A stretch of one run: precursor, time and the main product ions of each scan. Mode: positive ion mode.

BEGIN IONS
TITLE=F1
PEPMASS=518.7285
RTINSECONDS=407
184.071 82
184.079 100
185.078 11
187.016 6
236.148 7
263.260 7
281.050 8
289.115 7
296.011 7
305.254 6
309.905 6
335.261 40
336.256 14
338.902 5
340.084 7
344.157 8
357.201 11
358.049 6
368.737 6
378.399 6
389.893 7
395.129 9
396.113 11
399.142 9
413.944 6
415.280 10
436.160 7
438.154 7
439.760 6
478.738 6
479.240 7
500.296 14
500.328 11
502.338 6
503.379 6
506.021 7
END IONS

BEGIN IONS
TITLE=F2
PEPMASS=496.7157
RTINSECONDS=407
184.070 6
187.019 100
202.046 4
236.153 13
248.952 5
311.258 51
319.967 7
345.167 8
359.262 6
END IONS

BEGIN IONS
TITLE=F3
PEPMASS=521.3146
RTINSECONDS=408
157.090 21
159.057 18
161.128 19
162.999 12
163.122 11
178.017 10
184.076 14
209.116 17
210.087 13
213.034 11
234.194 15
267.129 15
291.160 11
316.072 16
327.138 14
331.177 17
334.115 13
335.262 100
336.262 29
343.182 13
356.121 14
366.036 11
367.797 12
388.859 18
397.131 14
397.328 11
408.123 11
413.155 11
441.244 11
442.159 10
442.206 17
493.841 10
501.302 11
502.356 13
507.273 16
510.557 12
END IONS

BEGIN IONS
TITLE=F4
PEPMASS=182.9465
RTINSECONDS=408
151.076 100
154.102 71
155.067 50
156.134 52
159.042 85
END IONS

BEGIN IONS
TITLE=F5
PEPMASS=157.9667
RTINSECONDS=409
156.991 2
157.049 1
157.058 1
157.079 4
157.097 10
157.122 2
157.131 1
157.140 1
158.003 38
158.059 1
158.068 1
158.096 100
158.154 33
END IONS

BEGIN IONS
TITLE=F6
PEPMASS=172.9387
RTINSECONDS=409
155.084 7
157.099 8
158.002 100
158.102 16
159.107 17
170.840 8
END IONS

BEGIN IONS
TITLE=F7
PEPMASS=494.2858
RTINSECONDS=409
173.954 7
184.072 66
185.136 8
187.010 12
187.020 20
187.115 12
200.136 9
210.136 14
213.783 12
215.157 6
236.147 100
241.209 22
250.241 7
271.156 8
298.868 6
311.255 15
311.265 13
330.205 7
333.140 14
334.836 9
346.202 8
353.248 6
354.722 9
373.235 6
389.254 6
394.235 7
412.112 7
415.127 6
416.233 7
426.110 7
427.323 9
449.170 7
461.751 8
476.339 82
477.337 29
478.324 9
END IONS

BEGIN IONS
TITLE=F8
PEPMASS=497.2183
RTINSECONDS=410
187.014 37
187.024 100
189.017 11
199.132 32
208.985 12
236.146 25
249.997 15
251.082 12
308.147 16
311.266 15
312.257 32
325.127 17
332.204 13
340.170 18
346.666 29
351.982 14
355.203 17
359.251 14
363.274 12
370.277 15
373.117 17
385.121 12
388.016 11
389.069 16
394.850 20
397.172 16
399.797 12
407.120 21
409.109 18
416.949 17
417.291 21
423.172 13
441.114 17
441.458 15
458.338 15
459.261 22
END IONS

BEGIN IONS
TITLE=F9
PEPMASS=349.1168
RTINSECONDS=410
161.135 28
163.112 6
171.122 12
175.147 21
185.139 13
185.154 6
206.167 6
207.108 13
207.141 6
217.200 9
231.179 7
231.208 13
241.193 53
242.194 10
244.224 7
252.894 6
259.206 100
260.209 25
260.898 8
268.005 9
268.974 6
277.220 24
277.905 8
278.230 8
278.336 6
307.154 6
312.130 6
312.194 6
331.244 7
333.236 9
333.246 12
342.108 8
END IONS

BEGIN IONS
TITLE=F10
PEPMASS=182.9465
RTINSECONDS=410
151.072 81
155.083 69
155.982 86
159.121 69
165.136 100
168.141 66
177.170 66
END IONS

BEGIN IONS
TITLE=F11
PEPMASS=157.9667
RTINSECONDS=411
156.143 100
END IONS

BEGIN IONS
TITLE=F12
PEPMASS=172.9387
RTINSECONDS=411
152.024 9
158.004 100
158.094 16
158.108 8
159.099 15
END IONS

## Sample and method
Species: Zostera marina
Extract: leaf surface, C18 solid-phase adsorption, methanol elution
Material: leaf
Method: UPLC-QTOF DDA MS/MS, 1 uL injection
Study: Zostera 171106 CDWpeak 150-1200mz
Keywords: seagrass
